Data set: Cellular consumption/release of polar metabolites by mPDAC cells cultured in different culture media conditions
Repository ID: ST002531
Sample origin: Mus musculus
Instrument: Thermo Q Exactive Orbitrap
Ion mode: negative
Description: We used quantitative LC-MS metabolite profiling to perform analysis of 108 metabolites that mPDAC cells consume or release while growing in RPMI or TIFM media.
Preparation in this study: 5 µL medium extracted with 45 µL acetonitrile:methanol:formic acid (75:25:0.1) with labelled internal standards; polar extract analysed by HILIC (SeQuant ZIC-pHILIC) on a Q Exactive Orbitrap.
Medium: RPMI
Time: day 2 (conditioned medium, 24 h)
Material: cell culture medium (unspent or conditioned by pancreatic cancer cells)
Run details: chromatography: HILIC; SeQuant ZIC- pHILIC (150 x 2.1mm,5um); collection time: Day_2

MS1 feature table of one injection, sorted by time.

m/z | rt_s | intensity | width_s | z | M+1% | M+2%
144.917 | 222 | 2.8e4 | 16 | - | - | -
729.094 | 222 | 2.4e4 | 8 | - | - | -
207.109 | 222 | 2.1e4 | 14 | - | - | -
375.034 | 224 | 9.9e4 | 16 | 1 | 20 | -
242.015 | 224 | 6.3e4 | 13 | - | - | -
423.970 | 224 | 2.8e4 | 6 | - | - | -
523.378 | 224 | 1.9e4 | 10 | - | - | -
206.050 | 225 | 3.7e4 | 10 | - | - | -
613.734 | 225 | 2.3e4 | 13 | - | - | -
176.022 | 226 | 1.1e5 | 16 | 2 | 24 | -
229.041 | 226 | 3.4e4 | 15 | - | - | -
104.004 | 226 | 2.2e4 | 11 | - | - | -
415.026 | 227 | 2.4e4 | 12 | - | - | -
79.958 | 227 | 1.9e4 | 17 | - | - | -
80.012 | 228 | 1.1e5 | 302 | - | - | -
125.901 | 228 | 7.2e4 | 10 | - | - | -
604.996 | 228 | 5.2e4 | 18 | - | - | -
75.012 | 228 | 4.5e4 | 16 | - | - | -
298.959 | 230 | 1.1e5 | 10 | - | - | -
176.040 | 230 | 3.6e4 | 13 | - | - | -
101.025 | 230 | 3.3e4 | 21 | - | - | -
159.519 | 230 | 2.4e4 | 8 | - | - | -
167.059 | 230 | 2.2e4 | 33 | - | - | -
114.020 | 231 | 1.3e5 | 13 | - | - | -
376.937 | 231 | 2.3e4 | 11 | - | - | -
300.955 | 231 | 2.2e4 | 6 | - | - | -
135.946 | 232 | 5.2e4 | 106 | - | - | -
141.925 | 232 | 2.9e4 | 12 | - | - | -
126.988 | 232 | 2.7e4 | 10 | - | - | -
638.040 | 233 | 2.7e4 | 21 | - | - | -
85.005 | 233 | 2.5e4 | 37 | - | - | -
169.001 | 233 | 2.1e4 | 12 | - | - | -
76.971 | 234 | 1.1e5 | 12 | - | - | -
76.013 | 234 | 8.4e4 | 14 | - | - | -
379.146 | 234 | 3.5e4 | 11 | - | - | -
117.057 | 234 | 2.8e4 | 17 | - | - | -
357.034 | 236 | 3.6e4 | 13 | - | - | -
189.069 | 236 | 1.9e4 | 16 | - | - | -
553.803 | 237 | 2.3e4 | 6 | - | - | -
139.077 | 238 | 2.9e4 | 16 | - | - | -
227.105 | 238 | 2.8e4 | 11 | - | - | -
93.010 | 238 | 2.3e4 | 11 | - | - | -
77.015 | 239 | 6.0e4 | 57 | - | - | -
94.985 | 239 | 3.6e4 | 16 | - | - | -
147.031 | 240 | 7.2e4 | 14 | - | - | -
159.068 | 240 | 4.7e4 | 22 | - | - | -
115.004 | 242 | 4.0e4 | 18 | - | - | -
138.068 | 242 | 3.5e4 | 11 | - | - | -
159.519 | 242 | 2.1e4 | 12 | - | - | -
192.090 | 243 | 3.7e4 | 14 | - | - | -
157.993 | 243 | 2.3e4 | 11 | - | - | -
137.988 | 243 | 2.1e4 | 41 | - | - | -
267.093 | 244 | 2.1e5 | 16 | 1 | 15 | -
87.046 | 244 | 9.3e4 | 14 | - | - | -
350.020 | 244 | 5.6e4 | 14 | - | - | -
150.057 | 244 | 4.0e4 | 12 | - | - | -
423.972 | 244 | 2.7e4 | 8 | - | - | -
105.937 | 245 | 7.9e4 | 77 | - | - | -
184.063 | 245 | 5.7e4 | 18 | - | - | -
141.925 | 245 | 4.2e4 | 5 | - | - | -
368.031 | 245 | 2.7e4 | 12 | - | - | -
662.404 | 245 | 2.0e4 | 12 | - | - | -
227.069 | 246 | 7.7e4 | 13 | - | - | -
159.516 | 248 | 3.7e4 | 41 | - | - | -
638.049 | 248 | 2.7e4 | 14 | - | - | -
138.057 | 248 | 2.6e4 | 14 | - | - | -
104.004 | 248 | 2.0e4 | 12 | - | - | -
427.998 | 248 | 2.0e4 | 11 | - | - | -
76.971 | 251 | 1.3e5 | 17 | - | - | -
255.091 | 251 | 3.9e4 | 16 | - | - | -
119.977 | 251 | 2.6e4 | 10 | - | - | -
145.052 | 251 | 2.2e4 | 27 | - | - | -
93.010 | 251 | 2.0e4 | 13 | - | - | -
307.959 | 251 | 2.0e4 | 12 | - | - | -
193.102 | 251 | 2.0e4 | 27 | - | - | -
213.014 | 251 | 1.9e4 | 23 | - | - | -
341.000 | 251 | 1.9e4 | 18 | - | - | -
133.993 | 252 | 1.9e5 | 12 | - | - | -
144.068 | 252 | 4.8e4 | 16 | - | - | -
141.925 | 252 | 3.9e4 | 19 | - | - | -
420.857 | 252 | 2.0e4 | 8 | - | - | -
175.026 | 255 | 5.3e4 | 18 | - | - | -
94.994 | 255 | 1.9e4 | 6 | - | - | -
424.003 | 256 | 2.8e4 | 6 | - | - | -
159.510 | 256 | 2.8e4 | 6 | - | - | -
115.004 | 257 | 4.6e4 | 18 | - | - | -
163.091 | 257 | 3.7e4 | 12 | - | - | -
125.901 | 257 | 2.7e4 | 21 | - | - | -
104.004 | 259 | 2.0e4 | 12 | - | - | -
194.047 | 260 | 8.1e4 | 10 | - | - | -
357.104 | 260 | 3.1e4 | 16 | - | - | -
337.901 | 260 | 2.8e4 | 53 | - | - | -
242.963 | 261 | 2.9e4 | 37 | - | - | -
111.021 | 262 | 1.1e5 | 15 | - | - | -
126.954 | 262 | 4.0e4 | 13 | - | - | -
115.034 | 262 | 3.1e4 | 10 | - | - | -
134.974 | 262 | 2.3e4 | 75 | - | - | -
260.131 | 262 | 2.0e4 | 13 | - | - | -
76.971 | 263 | 1.2e5 | 6 | - | - | -
139.005 | 263 | 2.6e4 | 23 | - | - | -
255.994 | 263 | 2.3e4 | 12 | - | - | -
212.004 | 265 | 7.0e4 | 15 | - | - | -
106.004 | 265 | 1.9e4 | 42 | - | - | -
177.042 | 266 | 2.0e4 | 19 | - | - | -
184.969 | 267 | 5.0e4 | 169 | - | - | -
115.005 | 268 | 3.9e4 | 13 | - | - | -
258.923 | 269 | 6.1e4 | 163 | - | - | -
136.992 | 269 | 5.1e4 | 10 | - | - | -
398.876 | 269 | 2.1e4 | 74 | - | - | -
312.174 | 269 | 2.1e4 | 67 | - | - | -
204.068 | 271 | 2.0e5 | 13 | 1 | 13 | -
281.110 | 271 | 5.9e4 | 17 | - | - | -
144.050 | 272 | 1.9e5 | 17 | - | - | -
181.102 | 272 | 1.3e5 | 16 | - | - | -
161.047 | 272 | 4.8e4 | 23 | - | - | -
125.901 | 273 | 2.6e4 | 27 | - | - | -
865.183 | 273 | 2.2e4 | 16 | - | - | -
267.093 | 274 | 4.3e4 | 18 | - | - | -
162.024 | 274 | 2.3e4 | 15 | - | - | -
76.971 | 276 | 1.3e5 | 12 | - | - | -
186.042 | 276 | 2.4e4 | 18 | - | - | -
172.099 | 277 | 1.0e5 | 17 | - | - | -
135.946 | 277 | 6.5e4 | 47 | - | - | -
192.035 | 277 | 4.0e4 | 32 | - | - | -
188.067 | 277 | 3.5e4 | 18 | - | - | -
400.871 | 277 | 2.6e4 | 46 | - | - | -
167.059 | 277 | 2.5e4 | 23 | - | - | -
179.036 | 278 | 5.2e4 | 19 | - | - | -
77.015 | 278 | 4.9e4 | 32 | - | - | -
499.153 | 278 | 3.1e4 | 47 | - | - | -
128.998 | 278 | 2.8e4 | 21 | - | - | -
197.905 | 278 | 2.1e4 | 6 | - | - | -
298.916 | 279 | 7.1e4 | 162 | - | - | -
415.981 | 279 | 4.0e4 | 12 | - | - | -
194.941 | 282 | 2.0e4 | 10 | - | - | -
188.941 | 283 | 9.3e4 | 158 | - | - | -
222.079 | 283 | 5.7e4 | 17 | - | - | -
292.142 | 283 | 1.9e4 | 17 | - | - | -
276.934 | 284 | 7.5e4 | 211 | - | - | -
228.934 | 284 | 4.6e4 | 161 | - | - | -
103.041 | 284 | 3.3e4 | 17 | - | - | -
122.968 | 286 | 7.0e4 | 131 | - | - | -
335.905 | 286 | 3.5e4 | 56 | - | - | -
87.006 | 288 | 2.9e4 | 10 | - | - | -
638.049 | 288 | 2.6e4 | 8 | - | - | -
227.999 | 288 | 2.2e4 | 18 | - | - | -
171.068 | 288 | 2.1e4 | 27 | - | - | -
420.858 | 288 | 2.1e4 | 39 | - | - | -
94.984 | 289 | 3.6e4 | 41 | - | - | -
523.373 | 289 | 2.1e4 | 56 | - | - | -
118.034 | 290 | 5.2e4 | 16 | - | - | -
139.065 | 291 | 1.9e5 | 17 | - | - | -
336.901 | 291 | 9.9e4 | 93 | - | - | -
280.117 | 291 | 2.5e4 | 21 | - | - | -
90.019 | 292 | 1.5e5 | 8 | - | - | -
87.013 | 292 | 5.3e4 | 8 | - | - | -
89.014 | 292 | 5.1e4 | 13 | - | - | -
87.012 | 292 | 4.7e4 | 15 | - | - | -
206.952 | 292 | 2.5e4 | 107 | - | - | -
87.013 | 292 | 2.4e4 | 13 | - | - | -
424.001 | 294 | 2.8e4 | 10 | - | - | -
80.001 | 294 | 2.6e4 | 15 | - | - | -
87.018 | 294 | 2.0e4 | 17 | - | - | -
638.029 | 294 | 1.9e4 | 21 | - | - | -
87.003 | 294 | 1.9e4 | 13 | - | - | -
86.025 | 295 | 5.4e4 | 15 | - | - | -
179.056 | 295 | 5.2e4 | 13 | - | - | -
87.002 | 295 | 2.1e4 | 11 | - | - | -
389.094 | 297 | 3.3e4 | 21 | - | - | -
76.971 | 299 | 1.3e5 | 29 | - | - | -
132.013 | 299 | 4.5e4 | 18 | - | - | -
115.004 | 299 | 3.3e4 | 12 | - | - | -
104.004 | 301 | 3.2e4 | 27 | - | - | -
294.906 | 301 | 2.6e4 | 42 | - | - | -
112.972 | 301 | 2.6e4 | 16 | - | - | -
662.398 | 301 | 2.0e4 | 20 | - | - | -
284.943 | 302 | 1.2e5 | 13 | - | - | -
177.042 | 302 | 1.1e5 | 19 | 1 | 10 | -
185.014 | 302 | 6.0e4 | 16 | - | - | -
94.978 | 302 | 4.0e4 | 51 | - | - | -
113.037 | 302 | 3.8e4 | 17 | - | - | -
362.921 | 302 | 2.8e4 | 13 | - | - | -
143.977 | 302 | 2.5e4 | 12 | - | - | -
233.976 | 302 | 2.4e4 | 11 | - | - | -
450.986 | 303 | 3.0e4 | 7 | - | - | -
142.052 | 305 | 4.0e4 | 22 | - | - | -
208.030 | 305 | 2.5e4 | 14 | - | - | -
138.021 | 305 | 2.2e4 | 22 | - | - | -
277.020 | 306 | 8.7e4 | 19 | 1 | 15 | -
113.025 | 306 | 2.3e4 | 53 | - | - | -
159.516 | 307 | 2.5e4 | 8 | - | - | -
112.052 | 308 | 3.5e4 | 14 | - | - | -
423.971 | 308 | 2.7e4 | 7 | - | - | -
392.072 | 309 | 6.3e4 | 17 | 1 | 21 | -
226.132 | 309 | 2.3e4 | 19 | - | - | -
149.048 | 311 | 4.9e4 | 14 | - | - | -
409.088 | 311 | 2.7e4 | 11 | - | - | -
76.971 | 312 | 1.4e5 | 31 | - | - | -
400.057 | 312 | 3.9e4 | 17 | - | - | -
129.020 | 312 | 3.7e4 | 36 | - | - | -
148.045 | 312 | 2.0e4 | 19 | - | - | -
326.127 | 313 | 2.1e5 | 20 | 1 | 21 | -
144.031 | 313 | 3.3e4 | 16 | - | - | -
125.901 | 313 | 2.2e4 | 39 | - | - | -
134.037 | 314 | 6.2e4 | 16 | - | - | -
235.074 | 314 | 4.7e4 | 17 | - | - | -
401.102 | 314 | 3.5e4 | 14 | - | - | -
322.080 | 314 | 2.9e4 | 17 | - | - | -
131.036 | 314 | 2.5e4 | 41 | - | - | -
292.202 | 314 | 1.9e4 | 30 | - | - | -
417.049 | 315 | 4.4e4 | 16 | - | - | -
500.093 | 315 | 3.3e4 | 17 | - | - | -
236.094 | 315 | 2.8e4 | 23 | - | - | -
638.042 | 317 | 2.8e4 | 17 | - | - | -
152.048 | 317 | 2.2e4 | 12 | - | - | -
243.083 | 320 | 1.5e5 | 17 | 1 | 15 | -
104.004 | 320 | 2.0e4 | 17 | - | - | -
84.952 | 321 | 1.9e5 | 13 | - | - | -
334.899 | 321 | 7.8e4 | 14 | - | - | -
115.004 | 321 | 3.5e4 | 30 | - | - | -
116.026 | 321 | 2.1e4 | 29 | - | - | -
170.084 | 321 | 2.0e4 | 90 | - | - | -
93.010 | 321 | 1.9e4 | 72 | - | - | -
258.918 | 323 | 1.7e5 | 12 | - | - | -
145.025 | 323 | 8.6e4 | 17 | - | - | -
77.015 | 323 | 5.4e4 | 78 | - | - | -
423.985 | 323 | 2.6e4 | 8 | - | - | -
153.088 | 324 | 5.7e4 | 19 | - | - | -
257.921 | 324 | 5.6e4 | 12 | - | - | -
327.026 | 324 | 2.1e4 | 11 | - | - | -
480.868 | 324 | 2.0e4 | 29 | - | - | -
416.018 | 325 | 4.0e4 | 22 | - | - | -
179.086 | 325 | 2.7e4 | 14 | - | - | -
351.135 | 325 | 2.2e4 | 14 | - | - | -
147.046 | 326 | 5.7e4 | 16 | - | - | -
170.033 | 326 | 3.9e4 | 13 | - | - | -
204.066 | 326 | 2.3e4 | 20 | - | - | -
148.063 | 326 | 2.0e4 | 16 | - | - | -
260.061 | 327 | 6.8e4 | 17 | 1 | 19 | -
173.103 | 327 | 6.0e4 | 14 | - | - | -
148.009 | 327 | 3.7e4 | 18 | - | - | -
553.766 | 327 | 2.1e4 | 7 | - | - | -
135.069 | 329 | 1.1e5 | 18 | - | - | -
164.080 | 329 | 3.0e4 | 12 | - | - | -
243.064 | 330 | 5.1e4 | 17 | - | - | -
190.020 | 330 | 4.3e4 | 14 | - | - | -
166.019 | 330 | 3.8e4 | 16 | - | - | -
263.999 | 330 | 2.4e4 | 14 | - | - | -
275.937 | 330 | 2.4e4 | 84 | - | - | -
133.062 | 331 | 9.2e4 | 16 | - | - | -
265.077 | 331 | 4.4e4 | 17 | - | - | -
248.056 | 332 | 2.1e4 | 16 | - | - | -
130.052 | 333 | 7.6e4 | 19 | - | - | -
111.021 | 333 | 5.4e4 | 24 | - | - | -
181.052 | 335 | 6.0e4 | 16 | - | - | -
94.978 | 335 | 4.9e4 | 20 | - | - | -
553.803 | 335 | 2.2e4 | 7 | - | - | -
104.004 | 335 | 1.9e4 | 8 | - | - | -
173.047 | 336 | 2.0e4 | 44 | - | - | -
107.054 | 337 | 2.4e5 | 5 | - | - | -
159.513 | 337 | 3.3e4 | 11 | - | - | -
182.962 | 337 | 2.5e4 | 8 | - | - | -
208.063 | 338 | 6.9e4 | 19 | - | - | -
332.862 | 338 | 2.3e4 | 12 | - | - | -
424.002 | 338 | 2.2e4 | 7 | - | - | -
254.884 | 339 | 1.2e5 | 45 | - | - | -
351.986 | 339 | 2.7e4 | 19 | - | - | -
242.105 | 339 | 2.2e4 | 18 | - | - | -
209.117 | 341 | 7.7e4 | 12 | - | - | -
290.896 | 341 | 3.9e4 | 29 | - | - | -
115.004 | 341 | 3.2e4 | 24 | - | - | -
382.030 | 341 | 2.7e4 | 13 | - | - | -
253.077 | 341 | 2.6e4 | 17 | - | - | -
330.864 | 341 | 2.1e4 | 20 | - | - | -
202.110 | 342 | 1.1e5 | 24 | 1 | 16 | -
178.019 | 342 | 1.1e5 | 17 | - | - | -
274.882 | 342 | 6.4e4 | 36 | - | - | -
428.841 | 342 | 2.3e4 | 28 | - | - | -
232.926 | 343 | 1.5e5 | 48 | - | - | -
154.949 | 343 | 9.0e4 | 65 | - | - | -
159.511 | 343 | 3.4e4 | 18 | - | - | -
292.893 | 343 | 2.7e4 | 34 | - | - | -
174.963 | 343 | 2.2e4 | 34 | - | - | -
91.041 | 344 | 7.8e4 | 22 | - | - | -
147.069 | 344 | 5.6e4 | 16 | - | - | -
270.891 | 344 | 3.9e4 | 32 | - | - | -
158.083 | 344 | 3.3e4 | 16 | - | - | -
137.942 | 344 | 2.9e4 | 32 | - | - | -
638.034 | 344 | 2.8e4 | 20 | - | - | -
138.971 | 344 | 2.2e4 | 55 | - | - | -
350.863 | 345 | 1.2e5 | 72 | 1 | 32 | -
74.024 | 345 | 5.8e4 | 13 | - | - | -
474.094 | 345 | 4.0e4 | 29 | 1 | 35 | -
467.110 | 345 | 3.2e4 | 22 | - | - | -
198.025 | 345 | 3.0e4 | 14 | - | - | -
544.085 | 345 | 2.3e4 | 25 | - | - | -
93.047 | 345 | 2.1e4 | 11 | - | - | -
553.779 | 345 | 2.0e4 | 6 | - | - | -
196.905 | 347 | 9.9e4 | 142 | - | - | -
174.956 | 347 | 8.0e4 | 43 | - | - | -
277.966 | 347 | 5.1e4 | 134 | - | - | -
171.034 | 347 | 3.8e4 | 18 | - | - | -
485.137 | 347 | 3.4e4 | 77 | - | - | -
78.919 | 347 | 2.9e4 | 37 | - | - | -
409.992 | 347 | 2.3e4 | 14 | - | - | -
321.036 | 347 | 1.9e4 | 10 | - | - | -
76.971 | 348 | 1.5e5 | 12 | - | - | -
273.885 | 348 | 1.4e5 | 141 | - | - | -
192.913 | 348 | 1.3e5 | 44 | - | - | -
252.886 | 348 | 1.1e5 | 35 | - | - | -
208.936 | 348 | 9.7e4 | 37 | - | - | -
135.946 | 348 | 8.1e4 | 34 | - | - | -
119.051 | 348 | 6.5e4 | 13 | - | - | -
196.912 | 348 | 3.4e4 | 37 | - | - | -
323.038 | 348 | 3.2e4 | 14 | - | - | -
233.926 | 348 | 2.9e4 | 19 | - | - | -
400.017 | 348 | 2.8e4 | 16 | - | - | -
334.998 | 348 | 2.5e4 | 8 | - | - | -
412.095 | 348 | 2.3e4 | 26 | - | - | -
82.030 | 348 | 2.2e4 | 13 | - | - | -
109.059 | 348 | 2.1e4 | 7 | - | - | -
255.883 | 348 | 2.0e4 | 34 | - | - | -
314.124 | 348 | 1.9e4 | 23 | - | - | -
170.998 | 349 | 2.4e5 | 65 | - | - | -
332.014 | 349 | 2.1e5 | 17 | 1 | 12 | 10
466.109 | 349 | 1.5e5 | 23 | - | - | -
173.959 | 349 | 1.3e5 | 61 | - | - | -
158.047 | 349 | 1.2e5 | 16 | - | - | -
337.031 | 349 | 4.8e4 | 16 | - | - | -
106.051 | 349 | 3.8e4 | 13 | - | - | -
324.035 | 349 | 2.9e4 | 16 | - | - | -
156.068 | 349 | 2.2e4 | 40 | - | - | -
167.067 | 349 | 2.1e4 | 14 | - | - | -
471.122 | 349 | 2.0e4 | 36 | - | - | -
513.168 | 349 | 2.0e4 | 29 | - | - | -
131.037 | 350 | 1.1e5 | 17 | - | - | -
210.933 | 350 | 3.8e4 | 23 | - | - | -
80.917 | 350 | 3.6e4 | 40 | - | - | -
396.117 | 350 | 2.1e4 | 26 | - | - | -
517.041 | 351 | 6.0e4 | 18 | 1 | 36 | -
226.085 | 353 | 3.6e4 | 16 | - | - | -
163.064 | 353 | 3.1e4 | 14 | - | - | -
76.971 | 354 | 1.5e5 | 11 | - | - | -
414.879 | 354 | 3.8e4 | 25 | - | - | -
352.861 | 354 | 2.3e4 | 32 | - | - | -
411.093 | 355 | 1.1e5 | 72 | - | - | -
135.032 | 355 | 9.1e4 | 14 | - | - | -
94.984 | 355 | 4.6e4 | 24 | - | - | -
314.016 | 355 | 3.7e4 | 13 | - | - | -
299.916 | 355 | 1.9e4 | 20 | - | - | -
310.904 | 356 | 6.3e4 | 35 | - | - | -
201.115 | 356 | 3.0e4 | 48 | - | - | -
133.925 | 356 | 2.4e4 | 20 | - | - | -
362.061 | 356 | 2.3e4 | 22 | - | - | -
168.051 | 356 | 1.9e4 | 24 | - | - | -
188.094 | 357 | 4.6e4 | 80 | - | - | -
140.073 | 357 | 3.0e4 | 45 | - | - | -
358.883 | 357 | 3.0e4 | 30 | - | - | -
199.074 | 357 | 2.7e4 | 12 | - | - | -
162.031 | 357 | 2.5e4 | 13 | - | - | -
335.018 | 357 | 2.2e4 | 8 | - | - | -
424.008 | 359 | 2.8e4 | 10 | - | - | -
149.065 | 359 | 2.2e4 | 7 | - | - | -
145.993 | 359 | 2.2e4 | 17 | - | - | -
350.364 | 359 | 1.9e4 | 6 | - | - | -
668.060 | 361 | 2.3e4 | 6 | - | - | -
234.923 | 361 | 2.2e4 | 49 | - | - | -
166.083 | 362 | 6.4e4 | 20 | - | - | -
96.986 | 362 | 4.9e4 | 142 | - | - | -
89.034 | 363 | 1.8e5 | 6 | - | - | -
444.944 | 363 | 8.7e4 | 14 | - | - | -
365.970 | 363 | 6.1e4 | 12 | - | - | -
271.977 | 363 | 5.4e4 | 8 | - | - | -
273.987 | 365 | 1.2e5 | 13 | - | - | -
269.981 | 365 | 1.2e5 | 13 | - | - | -
369.976 | 365 | 1.1e5 | 8 | - | - | -
156.965 | 365 | 1.1e5 | 13 | - | - | -
348.956 | 365 | 6.8e4 | 15 | - | - | -
289.988 | 365 | 6.5e4 | 11 | - | - | -
160.063 | 365 | 5.5e4 | 14 | - | - | -
115.003 | 365 | 4.4e4 | 20 | - | - | -
290.985 | 365 | 3.9e4 | 5 | - | - | -
217.113 | 365 | 3.4e4 | 7 | - | - | -
443.947 | 365 | 3.0e4 | 8 | - | - | -
391.079 | 365 | 2.6e4 | 7 | - | - | -
230.014 | 365 | 2.5e4 | 8 | - | - | -
291.998 | 366 | 2.1e5 | 11 | - | - | -
187.050 | 366 | 2.0e5 | 5 | - | - | -
138.989 | 366 | 9.2e4 | 301 | - | - | -
423.984 | 366 | 7.9e4 | 8 | - | - | -
205.073 | 366 | 3.5e4 | 12 | - | - | -
224.257 | 366 | 3.5e4 | 7 | - | - | -
88.005 | 366 | 3.4e4 | 8 | - | - | -
187.038 | 367 | 1.7e5 | 14 | - | - | -
130.094 | 367 | 1.7e5 | 15 | - | - | -
131.085 | 367 | 7.3e4 | 19 | - | - | -
262.992 | 367 | 4.9e4 | 11 | - | - | -
185.966 | 367 | 3.1e4 | 8 | - | - | -
382.032 | 367 | 2.9e4 | 9 | - | - | -
115.603 | 367 | 2.9e4 | 7 | - | - | -
